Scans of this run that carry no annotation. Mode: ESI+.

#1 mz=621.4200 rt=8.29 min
184.2048 [52.2]
224.1069 [62.3]
241.1893 [47.8]
287.1459 [88.4]
325.1885 [60.9]
332.1523 [31.9]
355.2776 [42.0]
388.7004 [36.2]
405.2557 [71.0]
469.2856 [49.3]
487.3185 [31.9]
497.2766 [62.3]
505.3245 [39.1]
520.4057 [42.0]
529.4253 [33.3]
531.5019 [55.1]
538.3192 [55.1]
564.8303 [49.3]
585.3965 [36.2]
598.0277 [39.1]
602.3771 [53.6]
618.3378 [33.3]
618.4779 [47.8]
619.1299 [59.4]
619.3917 [100.0]
619.4370 [59.4]
619.4757 [47.8]
619.4906 [39.1]

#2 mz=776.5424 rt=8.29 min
112.0915 [22.2]
114.0886 [27.8]
116.1069 [23.1]
118.0838 [35.2]
118.1240 [21.8]
134.1079 [20.8]
147.0675 [21.8]
217.0951 [27.3]
219.1675 [21.8]
270.1768 [20.8]
272.1827 [24.1]
279.7574 [30.6]
325.0055 [22.7]
327.1691 [22.2]
383.1292 [22.7]
383.1600 [21.3]
439.2046 [54.2]
440.2032 [31.5]
495.2664 [96.3]
496.2612 [50.9]
524.3588 [23.6]
551.3309 [67.6]
552.3445 [47.2]
607.3784 [100.0]
608.3750 [40.3]
608.4213 [20.8]
694.0013 [22.7]
773.5389 [25.0]

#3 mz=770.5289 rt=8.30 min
86.9976 [5.8]
87.0478 [6.6]
94.0638 [6.7]
104.1093 [6.3]
106.0619 [7.5]
106.9615 [7.1]
108.0815 [100.0]
109.0779 [33.7]
110.0787 [6.6]
213.0090 [5.7]
219.1853 [7.1]
307.1068 [5.7]
373.2323 [8.2]
436.2786 [6.6]
438.2555 [6.7]
439.2007 [7.1]
495.2644 [13.4]
496.3036 [5.8]
506.3184 [6.6]
551.3167 [13.2]
552.3212 [9.6]
564.3859 [5.8]
608.3748 [5.8]
685.4351 [24.5]
686.4335 [10.4]
688.4600 [6.2]
727.3790 [7.4]
766.5407 [7.4]

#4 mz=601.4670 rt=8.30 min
129.0693 [12.2]
145.0998 [9.8]
154.1011 [15.0]
201.1274 [11.9]
236.0948 [14.4]
255.1628 [11.6]
299.1198 [11.3]
328.1634 [30.3]
347.1799 [10.1]
347.2318 [13.5]
403.3989 [12.8]
448.3630 [12.2]
466.3069 [13.1]
487.2484 [13.5]
511.3963 [10.4]
515.2924 [16.5]
518.3602 [14.1]
543.2718 [11.6]
551.5327 [11.0]
555.2830 [10.1]
567.7195 [12.5]
591.2622 [14.1]
597.8137 [12.2]
598.8751 [11.3]
599.3379 [12.2]
599.4476 [17.7]
599.5233 [26.0]
601.4603 [100.0]

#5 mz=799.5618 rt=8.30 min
56.9074 [6.2]
69.8920 [4.2]
121.0906 [4.5]
134.0961 [8.6]
136.1121 [100.0]
137.0815 [4.2]
137.1074 [16.2]
138.1032 [4.2]
138.1097 [4.4]
149.1361 [4.3]
179.9535 [4.2]
415.2492 [5.8]
439.2019 [6.5]
439.2324 [4.4]
461.3517 [4.3]
466.3011 [4.8]
495.2650 [4.2]
496.2964 [4.6]
551.3487 [5.4]
598.3929 [4.8]
607.3953 [6.7]
608.3860 [6.4]
663.4572 [5.1]
665.4529 [4.1]
685.4404 [10.4]
715.1542 [4.6]
795.5259 [5.3]
796.5497 [6.1]

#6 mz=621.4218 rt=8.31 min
107.0480 [10.8]
122.0933 [11.4]
123.1004 [14.9]
156.0741 [11.9]
159.0847 [13.8]
255.0706 [10.6]
264.1230 [8.7]
282.2196 [8.4]
324.2238 [9.5]
340.3751 [8.7]
341.1687 [12.2]
345.6574 [13.5]
347.1762 [10.6]
378.2709 [10.8]
405.2037 [10.6]
421.2735 [10.8]
429.2647 [11.9]
489.2847 [9.2]
507.3355 [8.4]
551.3364 [10.8]
561.3732 [9.8]
563.4217 [10.8]
568.4263 [10.3]
577.3441 [9.8]
618.4271 [14.1]
619.2688 [8.4]
619.4294 [21.9]
621.4166 [100.0]

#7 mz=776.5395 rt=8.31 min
85.0006 [24.4]
99.8684 [23.0]
108.0758 [22.5]
109.0745 [38.3]
114.0908 [86.1]
196.9353 [21.5]
270.1376 [21.5]
271.1559 [20.6]
358.9260 [23.9]
368.2084 [20.6]
368.8923 [22.0]
383.1374 [39.7]
439.2049 [100.0]
440.2012 [21.5]
495.2653 [77.5]
495.6803 [23.4]
496.2788 [53.1]
497.2457 [21.1]
498.2729 [23.0]
551.3210 [63.6]
607.3856 [64.1]
609.4075 [21.1]
663.4506 [42.1]
664.4514 [41.6]
700.4130 [23.4]
708.4529 [24.9]
741.8953 [35.4]
773.5168 [21.5]

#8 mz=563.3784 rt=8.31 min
120.9305 [8.6]
158.9542 [13.5]
170.0546 [12.1]
174.1276 [10.2]
190.1270 [11.3]
203.1819 [11.6]
231.2029 [11.6]
247.9435 [10.5]
282.2598 [15.6]
287.1527 [12.7]
310.3078 [24.5]
331.2028 [9.7]
363.1692 [14.0]
364.1788 [12.7]
382.6889 [10.2]
387.4537 [11.3]
391.2160 [12.9]
402.2803 [9.2]
410.3240 [8.4]
519.3636 [12.4]
525.3047 [28.3]
542.9749 [18.3]
559.3802 [8.6]
560.3787 [8.9]
561.0809 [12.1]
561.3962 [31.3]
561.5241 [8.4]
563.3773 [100.0]

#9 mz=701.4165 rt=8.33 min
57.9558 [25.0]
117.0939 [25.7]
122.0977 [29.7]
182.1912 [35.1]
205.1328 [42.6]
274.9546 [37.2]
293.0410 [23.6]
304.1701 [29.1]
327.0828 [28.4]
357.1485 [31.8]
383.3550 [25.0]
399.2960 [26.3]
432.9965 [31.8]
483.2850 [35.1]
495.2772 [23.0]
553.3478 [25.0]
563.4076 [21.6]
571.4103 [28.4]
583.4866 [27.7]
589.2845 [22.3]
607.4095 [23.0]
617.4476 [29.7]
645.3151 [35.8]
645.3235 [22.3]
645.4035 [21.6]
682.8732 [25.0]
699.6443 [24.3]
701.4241 [100.0]

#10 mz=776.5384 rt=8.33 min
108.0822 [11.2]
114.0897 [19.2]
115.9938 [10.4]
116.1070 [19.9]
118.0781 [10.4]
265.9667 [14.3]
277.1073 [10.4]
285.0084 [10.7]
289.1258 [12.9]
325.9967 [10.9]
327.0778 [13.4]
341.0144 [12.1]
363.1676 [15.8]
437.6641 [11.9]
438.3556 [12.1]
439.2017 [49.0]
440.2027 [24.0]
495.2648 [100.0]
496.2666 [36.6]
551.3265 [39.6]
552.3273 [36.9]
607.3912 [33.7]
608.3918 [27.4]
609.3991 [10.7]
663.4373 [18.0]
663.4747 [14.6]
727.9855 [10.9]
774.4778 [17.7]

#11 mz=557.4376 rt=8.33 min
107.0748 [12.0]
129.9595 [8.5]
149.1337 [10.8]
160.1081 [12.0]
179.1694 [10.2]
207.1130 [11.1]
223.0475 [8.8]
226.9585 [10.2]
285.2504 [9.1]
307.2464 [11.7]
333.1217 [8.8]
343.3633 [10.2]
345.1950 [9.9]
368.3497 [10.2]
391.2922 [14.3]
402.3443 [13.7]
473.3252 [9.9]
474.3223 [9.6]
488.0352 [11.7]
519.7478 [11.4]
521.3826 [12.3]
536.9119 [8.8]
547.6600 [10.2]
554.4205 [11.4]
554.4579 [12.0]
555.3159 [10.5]
555.4366 [16.4]
557.4344 [100.0]

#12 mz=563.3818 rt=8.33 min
147.1158 [8.9]
171.0397 [11.8]
183.8701 [7.6]
186.8154 [8.5]
229.0863 [9.1]
251.0402 [8.5]
294.1903 [8.1]
305.2401 [7.6]
326.2411 [10.0]
344.9547 [10.0]
439.3145 [8.3]
461.9548 [9.4]
473.7286 [8.5]
476.3444 [9.1]
477.1657 [9.6]
480.2968 [8.7]
514.3802 [15.5]
519.2670 [7.4]
523.4055 [9.8]
526.3143 [12.9]
529.2149 [8.9]
533.8494 [8.3]
542.2518 [9.6]
560.3802 [8.5]
561.3821 [9.4]
561.4485 [13.9]
561.5154 [8.9]
563.3787 [100.0]

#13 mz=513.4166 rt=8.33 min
110.1049 [7.5]
146.8745 [8.8]
150.0343 [9.7]
163.1444 [7.5]
173.1022 [7.9]
175.1455 [6.6]
201.1613 [9.2]
205.1784 [8.8]
220.1115 [9.2]
227.1864 [8.2]
239.0214 [6.2]
246.0605 [10.9]
265.1850 [6.6]
265.3277 [6.7]
285.8120 [7.1]
287.1798 [6.7]
294.8086 [6.9]
315.2238 [9.9]
318.8093 [9.4]
321.2026 [7.3]
336.8044 [6.2]
371.2356 [7.7]
419.1968 [6.6]
431.3415 [6.4]
496.2078 [8.6]
497.3479 [8.8]
511.3988 [12.7]
513.4128 [100.0]

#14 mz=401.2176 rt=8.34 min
80.0630 [21.8]
116.9734 [30.5]
123.0562 [27.6]
131.0896 [28.1]
132.0965 [25.9]
150.0904 [27.6]
155.0786 [23.0]
159.1198 [23.0]
161.1271 [25.3]
191.1460 [28.1]
195.9980 [23.0]
212.1037 [23.6]
257.0292 [32.2]
262.0544 [23.6]
264.1715 [27.6]
271.1232 [24.1]
274.0840 [28.7]
278.0794 [23.0]
279.0821 [32.8]
293.0785 [23.6]
294.0675 [22.4]
300.1361 [25.9]
314.3798 [23.0]
324.6546 [24.1]
345.1655 [23.6]
352.6768 [100.0]
394.1464 [21.3]
398.3435 [31.0]

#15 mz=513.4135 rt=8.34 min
53.9163 [12.3]
88.9052 [8.4]
90.9759 [9.4]
91.0537 [12.3]
107.0809 [7.9]
115.0226 [8.1]
140.9581 [10.2]
147.1230 [9.8]
157.1042 [9.6]
173.1388 [7.9]
215.7878 [8.3]
231.7782 [10.2]
240.1735 [9.0]
245.2244 [8.3]
247.1293 [8.4]
258.2271 [9.0]
265.7914 [9.4]
290.1893 [12.3]
291.0477 [9.6]
313.2831 [8.4]
318.2451 [9.0]
319.7950 [13.2]
417.2754 [8.4]
445.2580 [8.6]
475.2719 [8.1]
499.4137 [8.3]
511.4290 [10.2]
513.4111 [100.0]

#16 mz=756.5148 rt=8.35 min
94.0660 [71.2]
95.0637 [18.6]
135.1171 [23.9]
136.0719 [22.4]
233.1832 [19.3]
239.8127 [26.1]
259.9218 [19.3]
344.9731 [17.4]
350.0226 [17.8]
362.3616 [15.5]
363.7762 [18.9]
439.2115 [17.8]
495.2681 [26.1]
496.8240 [18.9]
503.3489 [15.9]
512.3237 [15.9]
656.2584 [15.9]
685.4321 [100.0]
686.4354 [65.1]
687.4462 [26.5]
687.8217 [15.9]
695.4492 [23.9]
701.8093 [15.9]
738.7433 [24.2]
739.4630 [16.7]
754.4490 [15.9]
754.9848 [25.8]
756.5139 [17.8]

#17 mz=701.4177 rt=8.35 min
115.0717 [20.5]
162.9969 [19.9]
196.2097 [22.7]
226.9674 [20.5]
242.1052 [22.7]
267.0063 [29.5]
356.0583 [21.6]
372.2331 [25.0]
429.5038 [21.6]
459.3915 [21.6]
469.3244 [26.1]
480.3010 [19.3]
503.2641 [27.3]
525.2479 [32.4]
547.7994 [20.5]
570.5017 [19.3]
583.3132 [20.5]
590.3332 [19.3]
646.3755 [32.4]
648.3843 [23.3]
677.9201 [22.7]
685.4562 [20.5]
697.6816 [19.9]
699.2176 [22.7]
699.4576 [41.5]
699.5455 [34.1]
699.5807 [19.9]
701.4138 [100.0]

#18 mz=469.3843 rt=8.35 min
95.0877 [12.3]
129.9844 [12.0]
131.0805 [8.9]
135.1171 [9.9]
171.1125 [12.7]
173.1440 [15.4]
197.9644 [10.8]
198.1269 [13.0]
200.1519 [8.9]
216.1841 [16.4]
226.1286 [15.1]
243.2120 [12.7]
249.2992 [11.1]
288.1687 [14.5]
291.0851 [8.9]
331.3077 [11.4]
346.2237 [10.8]
348.3564 [15.1]
358.2399 [9.6]
385.2902 [10.2]
410.2795 [9.3]
410.3077 [13.3]
423.4126 [13.0]
429.3347 [11.4]
455.4030 [14.5]
467.4163 [9.6]
467.7993 [12.3]
469.3824 [100.0]

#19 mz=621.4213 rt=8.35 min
78.8954 [13.6]
125.1047 [15.4]
133.0911 [16.4]
149.0509 [16.1]
173.1545 [13.9]
187.1501 [20.7]
195.1044 [22.1]
201.1584 [15.0]
220.1675 [12.5]
236.1620 [14.6]
245.2337 [15.0]
261.1425 [15.0]
296.8110 [16.4]
331.2135 [16.1]
364.2281 [13.2]
378.2785 [13.2]
414.1953 [12.9]
422.7207 [16.1]
455.4285 [17.5]
457.3087 [17.9]
511.5311 [14.3]
579.4644 [14.3]
581.4531 [14.3]
607.9146 [20.0]
619.3425 [16.8]
619.3514 [15.4]
619.4144 [42.5]
621.4171 [100.0]

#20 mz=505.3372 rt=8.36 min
119.0815 [19.9]
136.0116 [22.7]
143.0619 [21.5]
145.0925 [26.0]
149.1336 [23.2]
155.1083 [21.5]
160.1181 [19.9]
166.1348 [23.2]
175.1454 [26.0]
203.1733 [22.1]
231.9994 [21.5]
238.0100 [22.1]
307.1102 [34.8]
346.2496 [21.0]
350.1827 [22.1]
369.2363 [21.5]
375.2420 [22.7]
381.1951 [21.0]
382.3190 [22.1]
391.3773 [22.7]
399.1805 [19.9]
427.2546 [26.0]
463.2902 [24.3]
502.3794 [31.5]
502.4250 [22.7]
503.3861 [21.5]
503.4278 [22.7]
505.3308 [100.0]

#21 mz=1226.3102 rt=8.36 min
65.0888 [19.8]
150.0456 [20.1]
245.9980 [18.4]
265.2465 [21.9]
267.9965 [17.7]
281.0509 [18.7]
285.0151 [41.7]
286.0219 [32.9]
299.0628 [37.8]
341.0125 [17.7]
353.4268 [18.7]
355.0682 [54.1]
356.0740 [55.5]
357.0691 [30.7]
359.0207 [26.5]
360.0253 [40.6]
361.0309 [38.2]
371.1094 [35.3]
373.1023 [37.5]
389.6978 [17.3]
429.0860 [37.5]
430.0862 [24.7]
432.0876 [26.5]
447.1058 [19.4]
497.7827 [17.7]
509.4536 [17.7]
999.9703 [20.1]
1226.3062 [100.0]

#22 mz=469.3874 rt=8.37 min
91.0537 [14.9]
136.1188 [17.7]
151.0771 [19.7]
161.0109 [16.5]
169.0930 [14.5]
188.0278 [14.9]
196.1066 [16.1]
212.1326 [19.7]
240.1735 [16.1]
247.1012 [15.3]
254.1844 [18.5]
258.1888 [16.5]
276.1935 [18.9]
290.8712 [16.1]
305.7967 [15.7]
312.7057 [14.9]
343.1788 [17.3]
348.7206 [18.9]
349.2225 [20.1]
357.2461 [15.7]
392.7882 [18.5]
420.8609 [16.1]
426.3705 [20.1]
428.3043 [15.3]
429.3058 [14.9]
465.5249 [22.9]
467.2313 [15.7]
469.3833 [100.0]

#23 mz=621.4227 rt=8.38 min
107.0706 [10.5]
137.9053 [10.3]
139.0740 [11.5]
152.0695 [9.6]
206.0573 [10.1]
232.2026 [11.7]
276.1207 [11.2]
284.8184 [8.9]
340.0887 [10.1]
340.3824 [12.6]
413.9442 [8.9]
433.2490 [9.8]
448.2997 [8.4]
450.3374 [9.1]
497.2766 [8.4]
503.3221 [10.1]
560.2042 [12.2]
579.4478 [8.9]
579.8383 [11.9]
580.3368 [9.1]
588.3763 [9.4]
596.3789 [14.3]
605.3998 [10.1]
606.3600 [10.8]
618.4220 [14.1]
618.4764 [9.4]
619.3593 [8.9]
621.4139 [100.0]

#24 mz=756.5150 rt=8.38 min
93.0588 [20.3]
94.0656 [100.0]
98.0685 [20.8]
110.0673 [21.9]
156.9530 [27.6]
193.7751 [24.0]
212.9974 [20.3]
230.1267 [20.3]
238.1175 [21.9]
251.0495 [22.9]
332.1161 [22.9]
502.8043 [21.9]
513.2116 [22.9]
525.3437 [20.8]
552.3741 [20.3]
587.4208 [20.3]
607.3848 [20.8]
664.4489 [20.8]
685.4368 [79.7]
686.4329 [50.5]
703.4396 [24.0]
731.5446 [21.9]
736.4623 [24.0]
737.4835 [22.9]
753.4325 [22.4]
754.4907 [31.2]
754.8099 [29.7]
756.5043 [27.1]

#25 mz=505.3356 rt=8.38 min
135.1148 [13.1]
136.1184 [15.7]
138.1321 [15.0]
150.1440 [16.1]
151.9713 [14.6]
163.1494 [14.6]
171.1385 [14.2]
173.1362 [19.8]
184.8838 [16.1]
185.0486 [15.0]
187.1474 [19.5]
189.1622 [18.0]
253.8672 [13.1]
283.0963 [19.1]
290.8746 [14.2]
299.1541 [13.1]
329.8711 [15.4]
331.2027 [16.1]
338.1205 [13.9]
381.4089 [13.1]
394.8341 [16.9]
460.2451 [15.4]
460.3219 [15.4]
465.3075 [15.7]
496.2741 [15.0]
502.3361 [28.1]
503.4040 [14.2]
505.3297 [100.0]

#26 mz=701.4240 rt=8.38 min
95.0838 [31.4]
149.1385 [28.9]
158.9677 [66.1]
293.1909 [29.8]
311.2994 [36.4]
316.3236 [41.3]
317.8547 [30.6]
321.3987 [32.2]
356.8964 [29.8]
359.0428 [42.1]
372.2331 [43.8]
437.3559 [32.2]
475.3413 [36.4]
494.4712 [33.1]
511.3286 [30.6]
519.3030 [29.8]
524.3725 [31.4]
578.3104 [33.9]
589.3278 [30.6]
633.4899 [44.6]
646.3740 [35.5]
663.4929 [53.7]
698.0182 [33.1]
698.1392 [30.6]
698.4620 [33.1]
698.9124 [47.1]
699.4580 [43.0]
701.4156 [100.0]

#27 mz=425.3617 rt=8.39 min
104.9538 [12.5]
111.0488 [16.6]
118.9665 [13.1]
145.0662 [12.2]
163.1520 [12.2]
183.1124 [12.8]
184.0320 [13.7]
211.0875 [12.8]
214.1508 [14.1]
232.0662 [13.7]
238.1267 [13.1]
268.0122 [15.0]
325.1240 [12.2]
352.1558 [12.2]
354.1681 [12.8]
355.7543 [12.8]
359.6880 [13.7]
378.2477 [14.7]
391.2591 [25.3]
391.3104 [19.1]
393.2692 [19.1]
393.2940 [19.1]
407.2951 [37.5]
408.2961 [12.8]
409.2937 [12.8]
412.4312 [14.1]
423.3240 [100.0]
425.3579 [47.2]

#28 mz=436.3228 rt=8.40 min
100.0714 [3.4]
115.0760 [2.9]
184.1130 [3.6]
230.1116 [3.4]
253.1067 [2.8]
283.7665 [3.5]
284.0348 [2.9]
309.2031 [3.9]
317.2837 [2.9]
331.6593 [3.4]
337.1880 [3.0]
340.8930 [3.0]
349.1779 [3.0]
351.2202 [6.4]
364.2213 [6.2]
378.2588 [3.5]
379.8015 [4.0]
380.2600 [13.3]
381.2617 [9.5]
382.2257 [2.9]
391.2553 [3.1]
397.2211 [2.9]
406.2721 [8.6]
407.2684 [4.7]
417.3121 [3.5]
420.2878 [12.3]
421.2859 [6.6]
436.3196 [100.0]

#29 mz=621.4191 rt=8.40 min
121.0991 [12.2]
129.9855 [10.8]
164.1195 [13.5]
168.9377 [12.2]
175.9603 [10.3]
179.1774 [10.6]
181.2320 [11.6]
197.9729 [10.8]
203.1847 [11.6]
222.8900 [10.3]
275.1064 [10.8]
304.2047 [13.8]
389.0656 [10.8]
420.8038 [11.9]
431.2711 [13.5]
483.3593 [11.4]
555.4471 [10.6]
572.5145 [11.4]
577.3106 [10.8]
579.2825 [10.8]
581.3538 [12.7]
583.3951 [10.8]
589.4777 [11.4]
590.0771 [20.9]
619.3774 [32.8]
619.4162 [31.7]
619.7394 [10.8]
621.4181 [100.0]

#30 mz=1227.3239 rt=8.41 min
148.0661 [18.3]
149.0421 [19.1]
167.0651 [22.0]
223.0590 [18.3]
268.0025 [28.5]
269.0000 [24.4]
269.9853 [19.1]
287.0044 [29.7]
299.0721 [35.4]
300.0675 [23.6]
302.0424 [21.6]
341.0214 [55.7]
342.0175 [18.7]
355.0736 [46.0]
356.0682 [19.9]
356.9491 [22.0]
357.0694 [25.2]
358.0653 [28.9]
359.0222 [33.3]
360.0188 [19.5]
360.0694 [19.1]
372.1005 [19.9]
373.1015 [54.5]
374.1056 [19.9]
430.1017 [42.7]
505.1234 [19.5]
1225.2996 [100.0]
1227.3055 [98.8]

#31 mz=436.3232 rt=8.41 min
129.9889 [0.9]
239.8034 [0.8]
269.0851 [0.9]
279.7573 [0.8]
309.0244 [0.8]
324.1938 [1.8]
325.0305 [0.8]
325.2027 [1.3]
350.2079 [1.7]
351.2170 [4.1]
352.2141 [1.0]
364.2229 [5.2]
365.2307 [2.7]
378.2393 [1.7]
379.2244 [0.9]
379.2576 [3.7]
380.2541 [19.8]
381.2603 [5.0]
382.2600 [2.2]
383.2014 [1.6]
404.2602 [1.0]
404.2915 [1.8]
406.2689 [5.0]
407.2722 [2.0]
420.2874 [9.2]
421.2920 [7.0]
422.2977 [1.2]
436.3186 [100.0]

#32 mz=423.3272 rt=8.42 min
99.0446 [3.2]
155.0413 [3.3]
200.0505 [2.9]
217.1303 [3.0]
223.1365 [3.1]
237.0927 [2.8]
296.2419 [3.1]
306.1691 [3.2]
309.1828 [5.2]
333.2195 [3.0]
340.3676 [2.9]
352.2273 [4.7]
353.6774 [3.1]
363.2198 [2.9]
365.2415 [6.1]
366.0839 [2.9]
377.2336 [5.7]
377.2592 [4.4]
378.2596 [2.9]
391.2555 [5.8]
391.2944 [3.8]
392.2605 [4.7]
393.2782 [6.5]
394.2829 [4.7]
407.2916 [22.2]
408.2915 [7.4]
410.7794 [2.8]
423.3252 [100.0]

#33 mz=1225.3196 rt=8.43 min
149.0423 [40.1]
207.0298 [32.8]
221.0934 [34.9]
223.0650 [46.6]
267.0047 [71.5]
269.0002 [29.7]
281.0526 [45.7]
282.0381 [31.9]
285.0089 [59.5]
286.9963 [29.3]
295.1033 [34.1]
299.0614 [81.0]
300.0615 [76.3]
341.0182 [29.7]
342.0169 [33.2]
343.0233 [29.7]
355.0631 [100.0]
356.0714 [32.3]
357.0695 [45.7]
359.0249 [41.4]
360.0342 [27.6]
361.0255 [30.6]
371.0954 [67.2]
372.1100 [43.1]
415.0435 [35.3]
429.0735 [48.7]
430.0883 [35.3]
431.0960 [60.8]

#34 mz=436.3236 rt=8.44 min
139.1490 [2.7]
160.9148 [2.5]
201.8703 [2.5]
248.8875 [2.5]
325.2043 [3.7]
337.2058 [3.3]
351.2137 [3.4]
352.1854 [4.5]
352.2229 [3.6]
362.2541 [4.0]
364.2282 [5.8]
365.2406 [4.7]
377.0135 [2.7]
378.2332 [3.7]
378.2562 [4.1]
379.2521 [3.3]
380.2543 [21.5]
380.3172 [2.6]
381.2490 [4.2]
381.2705 [4.3]
390.4798 [2.9]
406.2658 [5.5]
407.2785 [4.4]
420.2905 [10.9]
421.2969 [6.9]
422.2923 [4.4]
425.0767 [3.1]
436.3195 [100.0]

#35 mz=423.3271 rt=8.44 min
105.0761 [10.5]
110.0964 [8.3]
119.0836 [9.7]
123.1157 [8.8]
163.1570 [10.1]
200.1124 [11.6]
203.0002 [9.0]
203.1562 [9.7]
280.1335 [10.1]
312.2270 [9.2]
323.2458 [11.2]
339.2411 [8.3]
350.2652 [9.7]
352.6786 [10.1]
353.6773 [11.9]
360.9571 [9.2]
362.2061 [11.0]
377.2311 [9.2]
380.2822 [9.9]
392.2739 [9.0]
393.2765 [9.4]
394.2922 [9.2]
407.2978 [36.3]
408.2966 [10.3]
411.3240 [8.6]
420.2851 [14.7]
421.3262 [10.1]
423.3243 [100.0]

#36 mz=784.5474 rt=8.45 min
65.0261 [12.5]
101.0853 [15.0]
107.0759 [16.8]
108.0842 [13.1]
122.0957 [100.0]
123.1012 [20.5]
124.0888 [22.6]
143.1094 [14.4]
145.9616 [13.8]
164.9184 [14.7]
184.8887 [15.9]
415.2813 [14.4]
429.9573 [16.8]
432.8801 [12.5]
456.2568 [17.7]
480.3007 [19.0]
495.2660 [13.5]
532.3783 [15.0]
551.3470 [12.8]
552.3284 [15.9]
593.4182 [12.8]
607.3860 [16.2]
663.4371 [21.4]
701.7825 [15.9]
781.5126 [28.7]
782.1449 [30.0]
782.1818 [14.1]
782.5280 [13.5]

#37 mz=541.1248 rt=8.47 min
95.0896 [29.5]
109.1026 [28.2]
145.9233 [34.6]
173.1310 [32.7]
197.1248 [26.3]
213.0526 [24.4]
227.1413 [30.1]
241.1770 [27.6]
243.0321 [23.7]
269.2257 [25.0]
285.2671 [24.4]
289.7962 [26.3]
290.2674 [26.3]
294.2108 [23.7]
346.9722 [34.6]
393.0841 [26.3]
460.2836 [25.6]
471.9584 [27.6]
498.3780 [33.3]
505.4096 [32.1]
523.4022 [24.4]
538.4070 [28.2]
539.1785 [26.9]
539.2895 [24.4]
539.3218 [66.0]
539.4182 [48.1]
539.5021 [29.5]
541.1194 [100.0]

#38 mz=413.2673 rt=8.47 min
107.0704 [70.3]
131.8336 [75.7]
157.1925 [56.7]
171.1099 [85.2]
174.1302 [54.1]
175.9656 [79.7]
176.1478 [48.7]
184.1130 [74.3]
186.0924 [60.8]
186.1277 [66.2]
197.1364 [56.7]
201.1415 [62.2]
201.1641 [52.7]
210.1257 [52.7]
214.1056 [48.7]
225.1390 [64.8]
231.0939 [48.7]
237.1602 [64.8]
254.1686 [47.3]
258.1920 [51.4]
302.1704 [47.3]
309.7318 [58.1]
316.2635 [67.6]
321.3024 [63.5]
393.3762 [66.2]
398.3405 [67.6]
410.3809 [100.0]
411.3845 [67.6]

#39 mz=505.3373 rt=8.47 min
109.1005 [20.6]
122.0999 [26.6]
148.0806 [19.6]
164.0558 [21.5]
171.0969 [21.0]
199.1002 [18.7]
205.2040 [22.0]
223.1248 [22.4]
237.8688 [19.6]
243.9296 [17.3]
246.9980 [20.1]
263.1599 [21.5]
277.1039 [19.6]
279.2018 [18.7]
283.8302 [21.0]
313.2339 [19.2]
319.2543 [17.3]
344.1862 [17.8]
344.2858 [17.8]
368.2198 [18.7]
429.2976 [17.8]
445.3253 [20.6]
459.3276 [22.9]
463.3160 [22.4]
467.3590 [18.2]
502.4359 [20.6]
503.3781 [19.2]
505.3353 [100.0]

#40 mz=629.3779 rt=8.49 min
120.0543 [79.2]
129.0557 [59.7]
139.1163 [80.6]
170.1194 [70.9]
174.1327 [52.8]
178.1132 [51.4]
199.0861 [73.6]
216.9250 [70.9]
218.9583 [100.0]
328.9246 [66.6]
363.2069 [61.1]
385.2081 [55.5]
405.3598 [61.1]
406.1977 [59.7]
409.2923 [59.7]
424.2402 [52.8]
425.3190 [61.1]
525.4211 [51.4]
553.3428 [58.3]
584.3279 [52.8]
585.3212 [62.5]
612.7085 [55.5]
615.1002 [51.4]
626.3664 [66.6]
627.2649 [61.1]
627.3965 [70.9]
627.5610 [83.3]
627.8417 [58.3]

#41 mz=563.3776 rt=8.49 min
119.0846 [21.7]
123.0429 [16.3]
147.1061 [19.0]
171.0968 [16.7]
188.1151 [17.4]
211.0643 [22.9]
226.9490 [16.3]
243.0444 [18.6]
243.1219 [17.4]
337.0985 [24.4]
391.1567 [18.2]
393.1597 [48.1]
393.1945 [18.2]
395.1584 [16.7]
415.0828 [17.4]
428.3536 [16.3]
431.2998 [16.3]
449.2158 [39.1]
450.2248 [22.9]
504.8101 [17.1]
523.3345 [16.3]
537.3590 [18.2]
558.7635 [16.3]
560.4349 [20.5]
561.3348 [25.6]
561.3892 [52.3]
561.4991 [17.8]
563.3715 [100.0]

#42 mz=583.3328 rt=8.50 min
55.0756 [12.4]
60.0625 [8.3]
122.0932 [11.9]
131.0850 [8.8]
135.1171 [9.9]
151.1431 [8.3]
207.0670 [9.0]
225.0762 [9.5]
231.2088 [9.9]
244.1285 [11.0]
247.2325 [9.0]
296.9069 [9.0]
331.2642 [8.3]
362.1671 [11.0]
363.1500 [8.1]
384.3807 [12.6]
467.2828 [8.8]
471.2969 [13.3]
539.4119 [10.1]
546.3748 [12.2]
550.3411 [11.9]
563.4403 [8.3]
565.4168 [9.0]
580.0059 [11.0]
580.4613 [9.7]
581.3612 [17.1]
581.4520 [16.7]
583.3304 [100.0]

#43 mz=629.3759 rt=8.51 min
244.0940 [4.5]
249.1826 [4.6]
250.9893 [5.5]
293.3166 [4.4]
315.2586 [6.8]
343.0715 [6.0]
347.1719 [5.5]
348.3151 [4.4]
355.0709 [4.6]
357.2758 [5.8]
366.2321 [6.6]
380.7362 [4.4]
393.2059 [5.4]
402.1639 [5.4]
441.2180 [4.4]
519.7106 [4.6]
554.3867 [4.5]
562.1696 [4.4]
581.3673 [5.3]
588.4480 [4.6]
592.4766 [4.5]
599.4003 [5.4]
625.9175 [5.3]
626.3970 [4.7]
626.9138 [6.6]
627.4154 [5.1]
627.5342 [5.6]
629.3694 [100.0]

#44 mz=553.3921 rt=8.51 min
97.0991 [98.5]
108.0862 [75.4]
143.0903 [90.7]
167.9481 [72.3]
184.8805 [84.6]
213.0116 [72.3]
215.0828 [69.2]
258.1532 [83.1]
260.1461 [61.5]
263.1595 [75.4]
265.0711 [80.0]
265.2235 [66.1]
298.3490 [72.3]
300.3667 [64.6]
314.1782 [66.1]
352.8503 [64.6]
371.2656 [67.7]
388.1508 [83.1]
451.4272 [84.6]
465.2480 [66.1]
504.4250 [80.0]
514.4155 [66.1]
550.6427 [80.0]
551.0131 [90.7]
551.3527 [100.0]
551.4396 [70.8]
551.6249 [70.8]
551.7328 [75.4]

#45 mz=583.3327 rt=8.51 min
107.0911 [19.8]
112.0766 [22.5]
133.0932 [23.0]
151.1160 [23.0]
162.9104 [18.9]
187.1452 [19.8]
191.1160 [19.4]
198.1294 [22.1]
214.7552 [20.3]
226.9491 [20.7]
252.8721 [22.5]
283.2600 [30.6]
302.7342 [18.5]
311.2885 [18.9]
366.1331 [18.5]
419.0698 [32.0]
497.2820 [31.5]
498.2840 [21.2]
529.4063 [24.8]
534.3315 [19.8]
539.3257 [35.1]
547.4169 [18.0]
564.5410 [20.7]
581.3582 [30.2]
581.4393 [21.6]
581.4753 [25.7]
581.5737 [19.4]
583.3307 [100.0]

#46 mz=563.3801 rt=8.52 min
135.1123 [11.4]
162.9408 [11.2]
184.8913 [11.0]
218.9816 [11.4]
225.1208 [10.7]
258.1916 [10.3]
262.0758 [11.4]
301.3057 [10.5]
330.2539 [9.6]
337.0975 [19.5]
348.0217 [9.2]
392.9928 [8.6]
396.1596 [8.6]
419.5018 [9.2]
437.3719 [8.8]
447.2841 [9.4]
449.2237 [24.1]
450.3283 [10.7]
509.2014 [10.7]
521.3486 [8.6]
522.3774 [9.0]
523.3898 [9.6]
527.8367 [9.9]
560.3307 [11.2]
561.3436 [20.2]
561.3942 [35.7]
561.5138 [10.3]
563.3749 [100.0]

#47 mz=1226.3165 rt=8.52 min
150.0511 [25.8]
161.1167 [18.0]
192.9915 [21.9]
221.1814 [18.8]
225.0427 [20.3]
227.0409 [18.0]
281.0568 [34.0]
285.0081 [69.9]
285.0295 [19.5]
286.0067 [22.3]
292.3119 [23.4]
299.0601 [27.3]
323.0703 [25.8]
328.9639 [19.1]
341.0133 [33.6]
344.0102 [22.3]
355.0663 [48.8]
356.0660 [27.3]
357.0678 [100.0]
359.0324 [22.3]
362.0430 [19.1]
371.1064 [34.8]
372.0999 [30.9]
417.0594 [17.6]
429.0848 [48.4]
430.0874 [28.1]
431.0750 [32.0]
432.0975 [25.0]

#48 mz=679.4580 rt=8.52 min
122.0995 [18.8]
243.1248 [18.0]
263.0046 [15.0]
299.0780 [21.4]
302.0178 [14.3]
327.2119 [15.0]
371.2119 [17.3]
383.1263 [24.8]
394.1892 [15.8]
399.1402 [14.7]
418.3000 [15.4]
435.3098 [15.0]
439.2065 [32.3]
481.4744 [15.4]
495.2726 [25.2]
496.2615 [24.8]
551.3250 [18.4]
552.3275 [16.5]
598.3677 [15.4]
598.5430 [20.7]
607.3840 [35.3]
608.4026 [21.4]
631.3868 [15.0]
632.4325 [16.2]
633.8849 [19.5]
677.4024 [22.9]
677.4589 [19.2]
679.4545 [100.0]

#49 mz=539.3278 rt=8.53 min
128.9540 [5.3]
147.0651 [4.7]
178.0946 [4.7]
184.8807 [4.6]
185.1081 [5.2]
254.1939 [5.4]
265.9698 [5.2]
282.2745 [8.0]
291.8870 [4.5]
292.1931 [4.9]
301.0573 [4.9]
309.1574 [5.0]
310.2573 [4.5]
340.3493 [5.5]
367.1167 [4.7]
387.1950 [4.9]
441.2173 [17.9]
442.2140 [10.4]
480.4492 [4.8]
491.2543 [8.1]
497.0458 [4.8]
497.2769 [100.0]
497.3856 [4.6]
498.2800 [38.6]
499.2908 [5.0]
515.3057 [6.0]
522.4645 [4.9]
536.6035 [6.2]

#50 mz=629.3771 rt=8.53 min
115.0738 [5.5]
119.0402 [6.8]
121.1034 [5.2]
131.0896 [6.4]
137.1327 [5.6]
227.2073 [4.9]
251.0558 [8.1]
269.2419 [5.9]
272.8923 [5.6]
291.3432 [5.5]
321.8591 [7.5]
377.3268 [4.8]
442.7877 [5.3]
456.3889 [5.6]
460.2749 [5.5]
479.3810 [6.1]
496.2574 [5.3]
499.2936 [5.2]
538.3468 [6.1]
553.3006 [6.0]
563.3789 [5.1]
572.0096 [6.6]
614.3946 [6.1]
626.4124 [6.2]
627.0241 [5.5]
627.3726 [6.6]
627.4282 [5.9]
629.3710 [100.0]

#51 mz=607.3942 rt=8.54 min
107.0830 [19.6]
129.9844 [21.3]
158.8111 [18.8]
233.2440 [17.9]
271.1263 [17.9]
313.8716 [22.5]
318.3196 [22.5]
327.0864 [47.1]
354.8612 [20.4]
355.0651 [37.5]
383.1335 [40.0]
384.1443 [25.0]
386.2948 [17.9]
400.9719 [20.0]
433.2116 [20.0]
439.2025 [56.2]
443.1857 [20.4]
487.2833 [19.2]
495.2685 [100.0]
496.2668 [19.2]
497.2766 [38.3]
497.3253 [18.3]
498.2740 [23.3]
500.6019 [20.0]
604.4387 [22.5]
604.5626 [19.6]
604.7485 [21.3]
605.4149 [45.8]

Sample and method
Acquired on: maXis
Preparation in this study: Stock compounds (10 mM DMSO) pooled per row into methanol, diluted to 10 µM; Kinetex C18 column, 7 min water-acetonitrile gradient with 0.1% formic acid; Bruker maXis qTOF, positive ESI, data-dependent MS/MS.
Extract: methanol
Run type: standard
Dose: 10 µM
Dataset: NIH Pharmacologically Active Library
